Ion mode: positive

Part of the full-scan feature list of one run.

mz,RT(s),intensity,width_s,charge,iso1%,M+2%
339.990,188,9.1e1,3,-,-,-
324.105,188,8.3e1,2,-,-,-
154.026,188,8.2e1,3,-,-,-
386.012,188,5.0e1,4,-,-,-
423.033,188,4.0e1,4,-,-,-
542.081,188,3.4e1,3,-,-,-
177.058,189,5.7e1,7,-,-,-
271.537,189,3.6e1,4,-,-,-
486.153,189,3.3e1,4,-,-,-
191.034,189,1.2e2,3,-,-,-
147.938,189,7.0e1,6,-,-,-
121.030,189,4.6e1,3,-,-,-
191.031,190,9.6e1,4,-,-,-
116.962,190,3.4e1,8,-,-,-
100.959,190,2.9e1,7,-,-,-
182.962,191,6.7e1,16,-,-,-
149.932,191,4.7e1,7,-,-,-
380.841,191,3.6e1,9,-,-,-
383.844,191,3.3e1,5,-,-,-
307.170,192,4.6e1,4,-,-,-
177.053,192,3.9e1,8,-,-,-
384.839,192,3.3e1,7,-,-,-
385.839,192,3.1e1,7,-,-,-
333.145,192,7.0e1,3,-,-,-
114.960,193,6.3e1,8,-,-,-
147.933,193,6.0e1,10,-,-,-
607.266,193,4.1e1,2,-,-,-
130.967,194,6.1e1,13,1,17,-
382.840,194,3.3e1,6,-,-,-
149.935,195,5.6e1,6,-,-,-
178.991,195,5.3e1,25,-,-,-
142.993,195,5.1e1,5,-,-,-
126.970,195,2.9e1,5,-,-,-
341.058,196,4.2e1,4,-,-,-
339.060,196,8.4e1,3,-,-,-
279.134,196,5.7e1,3,-,-,-
260.009,196,2.9e1,3,-,-,-
429.009,197,1.0e2,4,-,-,-
176.967,197,6.4e1,6,-,-,-
427.007,197,9.7e1,4,-,-,-
